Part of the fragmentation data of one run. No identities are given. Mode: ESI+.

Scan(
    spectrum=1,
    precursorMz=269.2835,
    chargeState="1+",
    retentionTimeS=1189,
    x=[54.9891, 56.9280, 71.0940, 81.0900, 83.0450, 95.0150, 97.0400, 99.0650, 107.0900, 109.0911, 123.1550, 157.1390, 199.1770, 212.9820],
    abundance=[338, 93, 40, 38, 58, 37, 37, 1000, 23, 22, 31, 22, 25, 28]
)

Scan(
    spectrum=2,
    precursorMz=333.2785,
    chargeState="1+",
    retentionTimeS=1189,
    x=[81.0640, 95.0370, 107.1290, 119.0610, 121.0580, 133.0580, 135.0440, 147.0470, 175.0970, 203.2361, 245.2321, 259.1900, 269.2070, 287.2210],
    abundance=[631, 1000, 648, 688, 847, 669, 839, 721, 742, 954, 1000, 587, 716, 808]
)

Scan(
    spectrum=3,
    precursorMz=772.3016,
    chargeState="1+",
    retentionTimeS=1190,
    x=[69.0360, 71.0411, 73.9330, 83.0990, 97.1251, 111.0881, 268.3321, 269.2610, 294.2120, 295.3481, 490.0670, 491.0670, 534.0930, 535.0690],
    abundance=[223, 104, 104, 224, 263, 102, 132, 279, 163, 235, 1000, 617, 339, 208]
)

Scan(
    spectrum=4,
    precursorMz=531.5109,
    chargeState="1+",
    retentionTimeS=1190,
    x=[104.1171, 119.1140, 184.0621, 185.0960, 269.1790, 277.2390, 291.0330, 347.1681, 385.2440, 403.2141, 419.1381, 441.2960, 475.2621, 513.3600],
    abundance=[72, 50, 83, 39, 45, 1000, 96, 458, 34, 143, 51, 110, 82, 48]
)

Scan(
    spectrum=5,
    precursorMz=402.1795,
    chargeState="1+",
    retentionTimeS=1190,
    x=[57.0781, 99.0660, 100.0340, 221.0961, 222.1670, 224.9821, 226.0250, 234.9881, 239.0571, 240.0291, 291.0920, 296.0640, 299.9910, 347.1591],
    abundance=[104, 192, 83, 91, 114, 209, 242, 447, 89, 143, 1000, 78, 103, 970]
)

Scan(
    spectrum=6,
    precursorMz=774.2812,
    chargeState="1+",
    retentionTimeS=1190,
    x=[83.0480, 184.0320, 185.0370, 310.2150, 311.0860, 425.7610, 467.8890, 509.9670, 513.8540, 540.8190, 541.9660, 577.9901, 605.0250, 714.7770],
    abundance=[110, 1000, 173, 305, 223, 128, 157, 294, 216, 93, 136, 164, 198, 165]
)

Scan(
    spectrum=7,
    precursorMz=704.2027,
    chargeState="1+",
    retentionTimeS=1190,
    x=[66.9840, 81.0530, 83.0320, 95.0831, 96.0790, 98.0431, 109.1431, 123.0660, 182.1950, 183.1600, 208.2200, 209.1950, 226.1260, 227.1240],
    abundance=[196, 433, 305, 863, 300, 236, 797, 234, 311, 270, 494, 604, 794, 1000]
)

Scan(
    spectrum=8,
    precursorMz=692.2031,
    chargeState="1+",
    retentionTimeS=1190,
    x=[97.0681, 111.9920, 126.0670, 140.1420, 154.0310, 179.1201, 184.0330, 185.0381, 196.1451, 465.8560, 489.9011, 632.0630, 674.1821],
    abundance=[33, 32, 75, 111, 29, 33, 240, 23, 1000, 21, 39, 30, 32]
)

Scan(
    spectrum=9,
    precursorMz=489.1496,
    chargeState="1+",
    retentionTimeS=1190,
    x=[104.9720, 122.9581, 265.1100, 321.1320, 377.2461, 411.0981, 433.3160],
    abundance=[60, 32, 22, 213, 1000, 42, 324]
)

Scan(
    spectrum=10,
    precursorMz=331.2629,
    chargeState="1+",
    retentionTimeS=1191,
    x=[56.9660, 81.0610, 99.0540, 108.0891, 109.1311, 121.0500, 123.0950, 135.1340, 147.0960, 149.1160, 257.2100, 271.0291, 274.9730, 313.2310],
    abundance=[138, 99, 420, 150, 105, 73, 67, 80, 85, 126, 285, 69, 1000, 90]
)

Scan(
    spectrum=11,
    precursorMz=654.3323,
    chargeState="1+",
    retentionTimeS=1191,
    x=[85.9850, 283.2601, 336.9800, 393.2230, 422.6670, 469.1660, 525.1230, 526.9210, 530.3690, 554.1561, 581.2100, 598.8950, 636.5500, 637.2921],
    abundance=[59, 33, 37, 30, 32, 53, 142, 40, 39, 32, 1000, 29, 42, 722]
)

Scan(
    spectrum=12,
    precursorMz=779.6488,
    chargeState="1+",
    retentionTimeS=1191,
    x=[86.0350, 146.9300, 184.0340, 422.3961, 423.4301, 473.9831, 491.8110, 597.5560, 613.7740, 721.5991],
    abundance=[62, 32, 1000, 141, 61, 21, 20, 90, 27, 59]
)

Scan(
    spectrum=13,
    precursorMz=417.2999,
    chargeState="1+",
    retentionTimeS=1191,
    x=[56.9650, 69.0191, 71.0311, 87.0461, 119.0850, 120.0770, 121.0720, 148.9321, 268.9651, 285.0171, 305.1891, 314.2220, 361.1891, 399.3091],
    abundance=[102, 123, 125, 102, 451, 283, 107, 337, 161, 92, 362, 87, 1000, 80]
)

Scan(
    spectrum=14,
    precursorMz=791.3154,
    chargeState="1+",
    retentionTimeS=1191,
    x=[68.9980, 83.0311, 98.0830, 183.9840, 268.3330, 269.1981, 294.2430, 295.2990, 312.3300, 490.0910, 491.0760, 533.9561, 535.0831, 773.2921],
    abundance=[206, 173, 125, 176, 169, 298, 119, 343, 106, 1000, 553, 383, 394, 740]
)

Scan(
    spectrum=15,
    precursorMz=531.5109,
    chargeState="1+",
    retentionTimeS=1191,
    x=[57.0241, 74.0400, 104.0340, 277.2220, 278.2080, 291.0810, 347.2130, 348.2390, 381.3610, 403.1291, 404.2021, 442.2910, 497.6761, 514.2990],
    abundance=[57, 40, 41, 1000, 841, 42, 166, 187, 46, 43, 89, 42, 34, 74]
)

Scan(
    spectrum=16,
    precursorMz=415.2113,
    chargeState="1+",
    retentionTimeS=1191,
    x=[85.0411, 90.9871, 119.1271, 120.0871, 133.0120, 135.0560, 202.2330, 345.8250],
    abundance=[22, 25, 1000, 575, 22, 21, 21, 25]
)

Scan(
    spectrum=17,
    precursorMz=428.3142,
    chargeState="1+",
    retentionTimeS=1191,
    x=[57.0480, 71.0571, 121.1230, 139.1241, 140.0720, 185.1160, 186.0670, 203.1051, 204.0961, 228.9951, 230.0121, 282.0171, 286.2310, 298.0880],
    abundance=[139, 204, 103, 343, 158, 244, 164, 1000, 645, 135, 150, 79, 230, 88]
)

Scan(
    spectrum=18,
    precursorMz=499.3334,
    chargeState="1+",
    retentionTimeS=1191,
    x=[387.3011, 443.3490],
    abundance=[167, 1000]
)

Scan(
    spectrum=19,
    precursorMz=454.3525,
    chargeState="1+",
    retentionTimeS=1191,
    x=[56.9590, 71.1000, 80.9911, 83.0840, 85.0930, 95.0871, 97.0910, 109.0571, 123.1430, 130.0681, 142.0460, 188.0901, 436.3881, 437.3350],
    abundance=[48, 33, 33, 38, 39, 52, 29, 33, 91, 516, 29, 1000, 56, 36]
)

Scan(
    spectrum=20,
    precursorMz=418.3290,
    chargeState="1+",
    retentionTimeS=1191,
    x=[56.9500, 71.0181, 117.0591, 119.1530, 134.1010, 142.0440, 148.8590, 149.9721, 164.0491, 267.3081, 341.3560, 362.2000, 383.4271, 418.3260],
    abundance=[167, 113, 603, 92, 74, 68, 70, 78, 1000, 79, 400, 276, 584, 730]
)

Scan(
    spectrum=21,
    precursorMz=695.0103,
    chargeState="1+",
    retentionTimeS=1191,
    x=[385.1331, 398.8711, 426.7621, 468.7001, 469.0270, 510.7760, 511.1120, 524.6740, 525.8810, 552.9271, 553.4771, 584.8170, 585.1331, 635.0071],
    abundance=[124, 101, 456, 323, 198, 450, 326, 127, 344, 1000, 99, 150, 129, 285]
)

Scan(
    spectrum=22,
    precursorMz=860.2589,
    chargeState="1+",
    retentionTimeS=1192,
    x=[81.0810, 83.0581, 85.0990, 97.0890, 109.0991, 137.0480, 151.1220, 184.0121, 221.0690, 238.1831, 238.9460, 264.1340, 282.2560, 287.1270],
    abundance=[59, 73, 176, 62, 65, 50, 68, 54, 28, 54, 36, 69, 1000, 65]
)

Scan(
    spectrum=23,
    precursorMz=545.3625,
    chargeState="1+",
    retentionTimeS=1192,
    x=[86.0680, 104.0200, 105.0331, 184.0531, 184.9401, 301.1680, 433.4210, 444.3490, 457.2480, 486.3510, 489.4290, 500.2670, 513.3771, 527.3110],
    abundance=[100, 441, 120, 673, 219, 1000, 147, 130, 98, 117, 612, 162, 445, 138]
)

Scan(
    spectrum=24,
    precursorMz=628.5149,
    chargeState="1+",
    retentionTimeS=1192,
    x=[71.0061, 89.0310, 120.9730, 133.1000, 165.0441, 177.1600, 291.1681, 297.1611, 327.1400, 355.0080, 359.2190, 481.5410, 485.3811, 499.3460],
    abundance=[400, 641, 320, 719, 420, 343, 298, 263, 322, 338, 744, 376, 1000, 433]
)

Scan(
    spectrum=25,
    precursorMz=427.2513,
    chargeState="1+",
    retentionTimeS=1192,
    x=[57.0281, 71.0531, 81.0861, 97.1281, 121.1421, 139.1190, 149.0700, 157.1060, 185.1120, 203.1230, 229.0130, 264.9890, 281.0140, 297.0391],
    abundance=[88, 149, 36, 30, 117, 302, 26, 22, 265, 1000, 59, 23, 22, 34]
)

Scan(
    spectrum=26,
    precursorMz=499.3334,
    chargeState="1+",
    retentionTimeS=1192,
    x=[387.2830, 388.2450, 443.3820, 444.3210],
    abundance=[50, 149, 142, 1000]
)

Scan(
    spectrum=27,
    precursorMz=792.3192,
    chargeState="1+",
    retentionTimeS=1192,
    x=[69.0400, 81.0460, 83.0800, 97.0800, 184.0370, 295.3610, 296.2201, 475.9120, 489.9520, 490.9751, 491.8260, 534.1370, 649.3110, 774.3721],
    abundance=[139, 146, 216, 132, 1000, 333, 203, 176, 168, 161, 363, 170, 213, 597]
)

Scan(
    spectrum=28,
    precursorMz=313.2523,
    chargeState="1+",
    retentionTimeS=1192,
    x=[56.9781, 59.9470, 91.1080, 99.0810, 149.0130, 224.9651],
    abundance=[50, 33, 1000, 53, 454, 37]
)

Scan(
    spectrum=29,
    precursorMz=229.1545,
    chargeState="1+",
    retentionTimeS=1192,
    x=[55.0041, 56.9330, 69.0360, 72.9630, 83.0240, 88.0650, 95.0570, 100.0630, 108.0540, 114.0601, 115.0670, 142.0960, 151.0770, 173.0681],
    abundance=[70, 31, 130, 29, 37, 45, 52, 1000, 125, 111, 76, 28, 65, 44]
)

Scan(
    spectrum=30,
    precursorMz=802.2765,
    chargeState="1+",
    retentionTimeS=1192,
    x=[80.9910, 95.1050, 109.1130, 184.0381, 184.8810, 262.2310, 263.2630, 280.2420, 284.2621, 305.9570, 306.3401, 310.3100, 324.2440, 784.2280],
    abundance=[201, 335, 209, 1000, 180, 211, 367, 845, 425, 165, 436, 206, 236, 188]
)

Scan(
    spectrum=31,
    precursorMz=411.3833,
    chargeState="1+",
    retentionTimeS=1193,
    x=[56.8951, 69.0211, 71.0260, 81.0750, 83.1011, 95.0581, 109.1490, 137.0910, 151.1471, 191.1930, 203.1630, 299.2580, 355.2380, 375.2710],
    abundance=[341, 407, 301, 694, 628, 1000, 737, 234, 178, 198, 181, 215, 318, 270]
)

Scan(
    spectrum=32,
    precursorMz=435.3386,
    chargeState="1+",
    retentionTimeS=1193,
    x=[70.9600, 83.0880, 95.1221, 109.0210, 123.1220, 151.1300, 268.9861, 285.0490, 309.3291, 323.1471, 351.2200, 353.1890, 379.2751, 417.1981],
    abundance=[56, 77, 71, 48, 70, 46, 186, 86, 55, 63, 310, 84, 1000, 146]
)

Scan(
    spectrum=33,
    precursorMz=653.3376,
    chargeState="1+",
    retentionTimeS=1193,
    x=[68.9140, 71.0310, 85.0570, 86.0201, 87.0630, 130.0680, 183.9300, 378.0210, 384.7050, 425.7951, 476.9410, 485.1100, 552.8380, 635.3560],
    abundance=[124, 67, 64, 1000, 72, 64, 138, 60, 62, 77, 65, 94, 194, 110]
)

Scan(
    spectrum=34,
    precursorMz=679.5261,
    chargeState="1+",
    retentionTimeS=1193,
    x=[133.1241, 183.9810, 202.1131, 209.1391, 230.0541, 336.0150, 340.3480, 368.3250, 450.3981, 521.2950, 567.2590, 661.5410, 662.2040, 679.5240],
    abundance=[32, 128, 363, 49, 57, 31, 43, 612, 39, 31, 36, 121, 36, 1000]
)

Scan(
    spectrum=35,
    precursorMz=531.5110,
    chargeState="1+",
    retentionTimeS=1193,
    x=[95.1340, 97.0740, 123.0621, 149.0140, 167.0191, 220.9000, 221.2191, 225.0591, 239.1280, 279.2050, 280.9920, 299.0260, 477.2331, 515.4351],
    abundance=[227, 212, 278, 523, 210, 268, 445, 573, 1000, 322, 210, 417, 246, 513]
)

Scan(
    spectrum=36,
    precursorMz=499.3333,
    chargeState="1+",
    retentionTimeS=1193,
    x=[388.2590, 389.2281, 444.3340, 445.2930],
    abundance=[76, 137, 271, 1000]
)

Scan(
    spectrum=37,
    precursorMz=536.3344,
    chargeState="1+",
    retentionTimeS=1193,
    x=[104.0960, 149.0101, 166.9740, 184.0850, 223.0480, 239.0910, 281.0430, 286.1600, 298.3580, 299.0440, 344.9130, 359.0000, 415.0570, 503.0810],
    abundance=[48, 193, 150, 78, 61, 110, 182, 85, 65, 1000, 120, 72, 373, 105]
)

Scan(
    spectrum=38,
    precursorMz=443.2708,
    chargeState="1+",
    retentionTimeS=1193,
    x=[56.9961, 221.0840, 239.0970, 275.1000, 331.1740, 387.2440],
    abundance=[24, 24, 36, 21, 309, 1000]
)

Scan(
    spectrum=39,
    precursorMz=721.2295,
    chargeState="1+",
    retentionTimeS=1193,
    x=[66.9400, 71.0830, 81.0101, 83.0151, 95.1021, 109.1421, 123.1460, 182.0701, 183.1070, 184.0061, 244.0840, 522.1370, 703.5391, 704.2040],
    abundance=[161, 146, 141, 171, 629, 449, 213, 173, 1000, 173, 962, 803, 74, 998]
)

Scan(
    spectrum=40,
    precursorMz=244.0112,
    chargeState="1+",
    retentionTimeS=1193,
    x=[54.9740, 73.0030, 83.0301, 85.0160, 95.0941, 112.0901, 129.9411, 132.0141, 157.9820, 159.9530, 161.9361, 188.1620, 216.0150, 226.1701],
    abundance=[846, 268, 1000, 67, 40, 83, 59, 43, 52, 302, 78, 81, 182, 70]
)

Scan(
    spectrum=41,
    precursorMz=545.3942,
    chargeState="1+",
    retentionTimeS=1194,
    x=[103.9840, 184.0251, 184.9671, 301.1811, 396.9760, 444.3260, 479.0170, 485.4340, 486.2671, 489.3061, 500.3650, 513.3250, 527.3460, 527.6940],
    abundance=[657, 957, 310, 372, 209, 1000, 210, 207, 182, 263, 774, 211, 502, 253]
)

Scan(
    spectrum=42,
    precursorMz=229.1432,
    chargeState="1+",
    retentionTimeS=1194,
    x=[54.9960, 69.0210, 73.0130, 82.9731, 88.0540, 100.0680, 104.9730, 108.0720, 111.0430, 114.0900, 115.0700, 142.0600, 150.9880, 183.0991],
    abundance=[128, 219, 31, 56, 69, 1000, 56, 137, 31, 190, 77, 38, 72, 30]
)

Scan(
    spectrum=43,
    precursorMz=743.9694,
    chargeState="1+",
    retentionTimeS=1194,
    x=[240.0961, 288.2420, 412.7500, 426.8161, 427.7360, 454.7370, 490.1030, 496.5420, 496.9360, 511.9391, 538.8771, 578.8200, 620.6190, 621.0300],
    abundance=[155, 169, 480, 171, 203, 198, 459, 200, 305, 300, 1000, 197, 147, 223]
)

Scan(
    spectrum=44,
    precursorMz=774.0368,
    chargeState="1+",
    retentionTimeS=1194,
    x=[83.0100, 95.0650, 184.0050, 238.9700, 296.2151, 310.2631, 354.7170, 466.9180, 508.9011, 562.8580, 576.9220, 589.9600, 604.0540, 714.0160],
    abundance=[141, 176, 344, 137, 341, 1000, 134, 211, 200, 138, 166, 136, 187, 163]
)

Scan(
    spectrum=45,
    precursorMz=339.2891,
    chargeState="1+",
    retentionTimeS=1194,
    x=[56.9761, 68.9860, 71.0381, 81.0431, 83.0760, 84.9970, 95.1161, 97.1121, 109.0660, 111.0680, 121.0220, 135.1250, 283.2000, 321.2610],
    abundance=[112, 251, 181, 190, 208, 122, 226, 282, 190, 191, 156, 108, 1000, 134]
)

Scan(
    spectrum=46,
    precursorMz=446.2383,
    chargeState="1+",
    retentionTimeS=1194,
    x=[72.9800, 91.0940, 99.0000, 148.9630, 166.9950, 203.1380, 204.0840, 205.1590, 335.0300, 341.9780, 358.7550, 359.1110, 359.9081, 390.2690],
    abundance=[277, 211, 976, 142, 193, 327, 292, 169, 155, 184, 188, 289, 1000, 195]
)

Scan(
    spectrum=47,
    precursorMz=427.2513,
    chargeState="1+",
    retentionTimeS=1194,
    x=[56.9931, 71.0171, 72.0920, 81.0930, 97.1060, 121.0610, 122.0590, 139.1060, 140.0701, 185.1151, 186.1390, 203.1640, 204.1171, 230.0630],
    abundance=[136, 205, 41, 48, 51, 110, 57, 327, 133, 258, 172, 1000, 636, 36]
)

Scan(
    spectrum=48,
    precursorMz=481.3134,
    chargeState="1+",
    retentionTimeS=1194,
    x=[71.0350, 89.0251, 104.0630, 104.9651, 123.0971, 133.0191, 168.1160, 177.0870, 184.0311, 226.0960, 244.1880, 341.2210, 422.4580, 464.3270],
    abundance=[188, 423, 1000, 266, 513, 519, 246, 305, 401, 254, 225, 215, 651, 277]
)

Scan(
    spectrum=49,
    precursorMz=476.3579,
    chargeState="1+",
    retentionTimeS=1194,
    x=[73.0200, 149.0361, 167.0101, 221.0910, 225.0891, 227.0310, 239.0880, 295.1060, 299.0481, 347.1601, 355.0410, 369.1010, 381.3070, 403.3140],
    abundance=[132, 523, 462, 746, 955, 131, 1000, 729, 761, 158, 139, 724, 336, 117]
)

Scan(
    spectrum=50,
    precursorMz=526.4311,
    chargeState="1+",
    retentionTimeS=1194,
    x=[88.9970, 104.1190, 105.0300, 123.0941, 133.0470, 183.9880, 185.1050, 186.1180, 225.1661, 271.0150, 327.0930, 375.7230, 385.3541, 508.3670],
    abundance=[397, 929, 222, 202, 402, 1000, 551, 215, 246, 749, 240, 174, 155, 301]
)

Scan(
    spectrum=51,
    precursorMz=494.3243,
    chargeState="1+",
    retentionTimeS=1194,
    x=[86.0080, 95.0920, 104.0920, 122.9971, 135.0170, 152.1140, 184.0840, 195.1250, 271.0730, 327.1070, 329.1151, 383.1620, 476.3451, 477.3830],
    abundance=[64, 85, 468, 83, 83, 341, 1000, 117, 386, 465, 133, 425, 314, 81]
)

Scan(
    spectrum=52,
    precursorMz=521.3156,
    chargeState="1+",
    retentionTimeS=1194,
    x=[62.0200, 86.1090, 104.0520, 184.0760, 185.0510, 258.0770, 504.4650],
    abundance=[38, 38, 674, 1000, 21, 23, 175]
)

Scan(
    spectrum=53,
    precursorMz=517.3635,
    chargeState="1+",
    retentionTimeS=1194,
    x=[221.0830, 224.8350, 239.0230, 388.2071, 443.2501, 444.3120, 499.3120, 500.3830],
    abundance=[20, 20, 25, 45, 142, 1000, 49, 855]
)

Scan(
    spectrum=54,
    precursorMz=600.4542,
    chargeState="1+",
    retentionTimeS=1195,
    x=[100.1240, 124.1081, 246.0040, 265.9420, 283.1720, 286.1560, 304.0230, 318.1411, 356.3370, 443.2910, 488.4280, 499.3370, 544.2460, 544.5880],
    abundance=[117, 176, 161, 104, 332, 96, 80, 127, 133, 1000, 235, 889, 240, 186]
)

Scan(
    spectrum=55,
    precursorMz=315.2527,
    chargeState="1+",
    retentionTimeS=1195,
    x=[54.9340, 56.9851, 68.9530, 81.1001, 91.0130, 91.9990, 92.9920, 97.0630, 121.1200, 139.0641, 149.0310, 185.0320, 203.0611, 298.3021],
    abundance=[112, 298, 110, 160, 265, 131, 97, 106, 306, 479, 233, 163, 528, 1000]
)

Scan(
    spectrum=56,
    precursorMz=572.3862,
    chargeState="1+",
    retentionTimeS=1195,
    x=[74.0360, 123.1110, 355.2721, 369.3830, 370.3490, 371.3380, 372.2891, 383.3560, 387.1841, 411.3010, 443.2940, 499.3740],
    abundance=[174, 22, 44, 52, 88, 73, 46, 82, 64, 114, 1000, 885]
)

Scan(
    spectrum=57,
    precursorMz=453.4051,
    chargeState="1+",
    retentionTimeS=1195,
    x=[88.0391, 142.0791, 312.3831, 435.3491],
    abundance=[168, 1000, 938, 46]
)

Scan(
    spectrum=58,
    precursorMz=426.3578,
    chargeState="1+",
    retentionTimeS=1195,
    x=[69.0841, 81.0551, 85.0290, 113.0410, 123.0520, 131.0910, 184.1451, 202.0840, 311.2310, 324.1340, 326.3951, 341.2240, 368.4231, 370.3990],
    abundance=[63, 41, 88, 59, 122, 1000, 78, 188, 190, 42, 511, 67, 189, 38]
)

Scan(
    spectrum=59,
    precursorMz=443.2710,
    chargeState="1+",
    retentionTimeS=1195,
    x=[56.9930, 71.0881, 121.0940, 139.1160, 149.1210, 167.0741, 185.1181, 203.1250, 315.2780, 331.1910, 332.1451, 387.2750, 388.2750],
    abundance=[70, 112, 47, 136, 21, 27, 263, 1000, 36, 71, 170, 118, 715]
)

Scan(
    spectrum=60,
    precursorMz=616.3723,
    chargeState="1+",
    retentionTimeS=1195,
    x=[104.1111, 118.0960, 123.0990, 184.0210, 216.1850, 225.9940, 246.0040, 266.0400, 284.7990, 286.2030, 304.0341, 443.2830, 499.2761, 544.8491],
    abundance=[659, 333, 250, 150, 229, 427, 663, 838, 248, 268, 1000, 141, 126, 139]
)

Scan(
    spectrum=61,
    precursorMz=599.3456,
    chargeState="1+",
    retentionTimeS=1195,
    x=[100.1130, 225.9980, 246.0791, 266.0620, 286.0591, 304.0660, 314.3200, 431.0880, 431.4460, 487.2791, 487.9240, 500.3581, 543.4550, 581.4771],
    abundance=[237, 355, 639, 429, 88, 263, 161, 86, 63, 1000, 56, 54, 999, 53]
)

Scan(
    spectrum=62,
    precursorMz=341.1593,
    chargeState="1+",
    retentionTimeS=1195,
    x=[54.9600, 57.0041, 66.9901, 69.0690, 71.0251, 72.9491, 81.0530, 83.0420, 85.1221, 91.0920, 95.0760, 109.0680, 285.3100, 325.0100],
    abundance=[117, 522, 108, 89, 285, 1000, 120, 106, 180, 871, 232, 148, 140, 299]
)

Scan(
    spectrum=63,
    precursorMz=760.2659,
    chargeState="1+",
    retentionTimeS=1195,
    x=[184.0551, 221.1120, 239.2110, 282.2031, 286.2110, 287.2581, 299.0580, 300.0890, 301.0570, 355.0060, 358.9301, 360.9670, 416.9800, 743.2471],
    abundance=[1000, 113, 235, 350, 345, 485, 344, 157, 177, 130, 142, 110, 113, 121]
)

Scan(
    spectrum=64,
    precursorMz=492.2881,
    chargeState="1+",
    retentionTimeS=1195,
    x=[71.0780, 74.0300, 85.0560, 102.0141, 195.0880, 202.0911, 271.0920, 285.2521, 327.1811, 363.1670, 377.1291, 383.2690, 436.3151, 474.3380],
    abundance=[226, 238, 116, 1000, 132, 128, 645, 78, 737, 337, 114, 914, 81, 81]
)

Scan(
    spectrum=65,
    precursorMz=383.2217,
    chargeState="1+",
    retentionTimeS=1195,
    x=[56.9461, 71.0530, 81.0881, 83.0350, 85.0731, 95.0511, 97.1090, 109.0680, 111.1430, 123.0930, 267.2670, 271.0890, 327.1910, 365.1631],
    abundance=[922, 534, 346, 243, 351, 458, 303, 349, 198, 191, 158, 820, 1000, 171]
)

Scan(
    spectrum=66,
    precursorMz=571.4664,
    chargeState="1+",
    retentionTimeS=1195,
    x=[102.0950, 123.1431, 124.1411, 125.0770, 312.2761, 313.3221, 314.3570, 368.3940, 369.4290, 370.3720, 371.3921, 395.4070, 396.4011, 397.3550],
    abundance=[36, 271, 170, 59, 132, 125, 79, 268, 848, 1000, 965, 47, 35, 36]
)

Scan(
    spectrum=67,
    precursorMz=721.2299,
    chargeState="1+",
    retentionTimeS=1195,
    x=[109.1000, 123.0720, 165.0590, 182.2361, 184.0980, 227.0270, 230.1580, 244.0330, 245.2270, 340.3380, 354.0400, 546.1710, 704.4830, 705.1230],
    abundance=[52, 72, 47, 41, 1000, 72, 184, 73, 49, 73, 45, 49, 46, 88]
)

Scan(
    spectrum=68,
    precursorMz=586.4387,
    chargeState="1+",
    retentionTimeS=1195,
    x=[88.0751, 397.3741, 443.2560, 499.3781, 568.3690],
    abundance=[1000, 75, 350, 345, 28]
)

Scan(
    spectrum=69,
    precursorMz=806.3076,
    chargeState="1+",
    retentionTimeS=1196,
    x=[81.0321, 83.0980, 95.0281, 97.1221, 109.0440, 111.0171, 184.0340, 196.2240, 267.1930, 292.1330, 310.2231, 311.1480, 489.8300, 490.2131],
    abundance=[205, 244, 357, 271, 248, 112, 1000, 103, 125, 111, 179, 113, 267, 224]
)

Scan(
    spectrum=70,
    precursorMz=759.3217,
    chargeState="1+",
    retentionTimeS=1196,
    x=[86.1111, 167.0670, 184.0990, 185.0700, 224.9771, 286.2711, 286.7361, 299.0780, 299.8160, 355.1080, 358.8960, 742.3430],
    abundance=[23, 22, 315, 45, 20, 1000, 41, 67, 20, 29, 33, 214]
)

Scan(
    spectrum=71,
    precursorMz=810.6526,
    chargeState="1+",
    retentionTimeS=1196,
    x=[184.1050, 184.9191, 387.1210, 387.4510, 443.2621, 443.8410, 499.3670],
    abundance=[400, 32, 58, 44, 1000, 53, 552]
)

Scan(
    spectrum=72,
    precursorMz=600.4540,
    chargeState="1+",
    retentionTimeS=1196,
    x=[102.1301, 103.0940, 123.1531, 142.0780, 284.3030, 443.2461, 444.2530, 488.3390, 489.2480, 499.2710, 500.3531, 545.1250, 545.4850, 583.4800],
    abundance=[1000, 279, 78, 63, 167, 128, 295, 89, 151, 61, 349, 97, 306, 76]
)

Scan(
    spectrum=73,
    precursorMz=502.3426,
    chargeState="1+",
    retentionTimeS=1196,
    x=[88.0961, 89.0510, 121.0890, 159.0171, 334.0361, 359.2081, 361.3860, 389.0830, 389.3900, 390.3440, 444.3271, 445.2930, 446.3080, 467.3291],
    abundance=[80, 26, 26, 24, 29, 38, 25, 39, 58, 96, 47, 398, 1000, 49]
)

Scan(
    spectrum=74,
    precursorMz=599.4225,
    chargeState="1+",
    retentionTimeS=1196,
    x=[100.0540, 225.9840, 246.0610, 265.9560, 285.9780, 298.1240, 304.1021, 314.2971, 431.3190, 444.2841, 487.3890, 499.3450, 543.4340, 544.1220],
    abundance=[119, 85, 164, 107, 34, 33, 70, 38, 202, 33, 813, 31, 1000, 71]
)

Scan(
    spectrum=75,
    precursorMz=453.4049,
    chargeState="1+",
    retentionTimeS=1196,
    x=[71.0750, 138.1150, 142.1120, 143.0690, 166.1021, 184.1140, 188.0201, 268.2600, 270.3400, 312.3340, 313.3550, 376.3890, 418.4710, 436.4020],
    abundance=[61, 118, 1000, 365, 134, 652, 47, 52, 121, 335, 891, 89, 83, 317]
)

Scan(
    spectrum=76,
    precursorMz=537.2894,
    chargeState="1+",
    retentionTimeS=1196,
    x=[148.9390, 150.0361, 167.0401, 280.9890, 281.9820, 299.0251, 300.0381, 345.7650, 359.8860, 415.1080, 416.0201, 501.4431, 504.1950, 519.5390],
    abundance=[286, 112, 156, 160, 168, 871, 1000, 173, 129, 133, 582, 106, 160, 137]
)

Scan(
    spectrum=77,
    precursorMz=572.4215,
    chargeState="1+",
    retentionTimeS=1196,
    x=[73.9881, 104.1160, 123.1460, 124.0510, 184.0710, 355.2830, 369.3480, 370.3481, 371.3690, 372.3781, 383.3460, 411.3730, 443.2631, 499.3860],
    abundance=[174, 46, 79, 64, 141, 114, 139, 242, 205, 165, 207, 217, 1000, 749]
)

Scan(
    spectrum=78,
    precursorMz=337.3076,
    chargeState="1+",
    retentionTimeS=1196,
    x=[57.0171, 69.0050, 81.0540, 83.0760, 87.0001, 94.9980, 109.0600, 111.0241, 123.1421, 221.0331, 249.1301, 277.1750, 281.1850, 319.2450],
    abundance=[1000, 505, 699, 425, 327, 678, 630, 359, 520, 313, 463, 631, 919, 592]
)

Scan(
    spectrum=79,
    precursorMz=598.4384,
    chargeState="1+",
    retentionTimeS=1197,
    x=[89.0280, 166.9221, 222.9881, 225.1110, 281.0100, 283.0890, 299.1860, 301.0010, 340.3050, 356.9490, 417.1960, 443.2070, 486.4730, 499.3170],
    abundance=[133, 173, 270, 133, 190, 156, 587, 665, 359, 192, 327, 745, 195, 1000]
)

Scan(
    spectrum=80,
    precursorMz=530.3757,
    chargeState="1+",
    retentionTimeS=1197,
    x=[86.0880, 104.0940, 105.0840, 109.1181, 184.0770, 185.0330, 229.0710, 312.3371, 341.3950, 369.3380, 443.2451, 495.4760, 499.3800, 512.3571],
    abundance=[70, 794, 156, 46, 1000, 253, 204, 94, 221, 116, 296, 168, 252, 173]
)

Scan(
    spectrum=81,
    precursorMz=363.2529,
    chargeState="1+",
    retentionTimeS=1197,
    x=[56.9720, 81.0130, 83.0290, 95.0070, 102.0880, 109.1190, 121.0140, 123.1630, 137.0700, 148.9670, 202.0560, 251.0271, 285.2310, 307.1500],
    abundance=[510, 114, 108, 78, 76, 68, 67, 183, 73, 1000, 127, 421, 83, 270]
)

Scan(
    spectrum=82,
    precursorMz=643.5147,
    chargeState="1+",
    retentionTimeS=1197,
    x=[109.0911, 113.0420, 121.1080, 165.0541, 241.1331, 277.2130, 295.1900, 313.2811, 351.3210, 369.2971, 477.4160, 497.4300, 589.5840, 607.5000],
    abundance=[116, 113, 88, 92, 109, 501, 229, 1000, 375, 128, 115, 131, 150, 188]
)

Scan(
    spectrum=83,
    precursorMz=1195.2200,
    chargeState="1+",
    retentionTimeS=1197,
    x=[97.1240, 112.0860, 126.1001, 140.0490, 154.0830, 179.1190, 195.8440, 196.1991, 213.2000, 239.1940, 257.2201, 490.0611, 717.1461],
    abundance=[44, 87, 115, 140, 54, 77, 28, 1000, 133, 47, 99, 21, 67]
)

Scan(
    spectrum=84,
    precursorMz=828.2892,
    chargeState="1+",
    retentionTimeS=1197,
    x=[183.9491, 556.9310, 570.0010, 584.0361, 597.9190, 612.1270, 626.1180, 640.1251, 712.2170, 725.9371, 726.2841, 754.1790, 782.2650, 810.2760],
    abundance=[95, 99, 107, 104, 105, 190, 113, 107, 1000, 132, 177, 128, 106, 115]
)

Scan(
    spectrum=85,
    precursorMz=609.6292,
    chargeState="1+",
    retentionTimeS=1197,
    x=[100.1070, 135.0620, 142.0480, 184.0730, 270.3241, 312.3750, 313.2870, 313.9071, 441.8260, 457.3010, 468.8910, 511.0900, 556.5230, 575.4990],
    abundance=[28, 25, 33, 31, 28, 911, 1000, 30, 26, 22, 28, 29, 29, 25]
)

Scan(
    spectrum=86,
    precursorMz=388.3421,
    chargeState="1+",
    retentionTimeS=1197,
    x=[56.9431, 61.9760, 71.0190, 101.1170, 111.0800, 129.0250, 147.0160, 227.9341, 275.0481, 276.1180, 314.3661, 331.1700, 332.1140],
    abundance=[106, 74, 55, 37, 92, 159, 60, 20, 73, 173, 1000, 201, 987]
)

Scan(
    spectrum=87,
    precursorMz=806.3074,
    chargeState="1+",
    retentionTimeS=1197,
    x=[71.0400, 81.0620, 81.9911, 83.1020, 95.1150, 98.0331, 109.0881, 112.1270, 184.0950, 185.1221, 195.0590, 489.9771, 491.1200, 789.2980],
    abundance=[116, 238, 94, 258, 525, 151, 208, 118, 1000, 150, 99, 124, 97, 133]
)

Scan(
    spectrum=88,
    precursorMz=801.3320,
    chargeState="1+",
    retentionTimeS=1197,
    x=[71.0631, 81.0631, 95.0780, 109.1290, 123.0671, 137.1370, 184.0611, 267.2510, 284.2401, 328.2761, 518.1290, 641.9650, 643.1021, 784.3400],
    abundance=[194, 215, 327, 140, 121, 127, 1000, 222, 118, 805, 245, 129, 192, 548]
)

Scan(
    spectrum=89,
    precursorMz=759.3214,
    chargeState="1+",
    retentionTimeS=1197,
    x=[81.0900, 83.0590, 95.1310, 184.1131, 221.1230, 239.2280, 282.2810, 286.2910, 287.3080, 299.0310, 299.9190, 300.9750, 359.0760, 743.2870],
    abundance=[75, 69, 80, 1000, 92, 204, 343, 348, 545, 218, 82, 83, 68, 92]
)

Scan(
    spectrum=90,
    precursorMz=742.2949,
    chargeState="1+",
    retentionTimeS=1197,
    x=[286.2961, 287.2470, 369.3461, 370.3720, 411.6671, 537.9921],
    abundance=[635, 1000, 34, 26, 24, 21]
)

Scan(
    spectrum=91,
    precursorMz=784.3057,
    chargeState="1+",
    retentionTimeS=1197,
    x=[68.9860, 70.9530, 81.0311, 83.0880, 85.1151, 95.0820, 97.1121, 109.1121, 111.1010, 184.0560, 266.2540, 267.3040, 328.2711, 518.0220],
    abundance=[140, 296, 331, 272, 284, 604, 386, 375, 180, 1000, 168, 185, 719, 234]
)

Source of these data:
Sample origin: Homo sapiens
Acquired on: Orbitrap Eclipse
Method: MS/MS in quadrupole linear ion trap
Material: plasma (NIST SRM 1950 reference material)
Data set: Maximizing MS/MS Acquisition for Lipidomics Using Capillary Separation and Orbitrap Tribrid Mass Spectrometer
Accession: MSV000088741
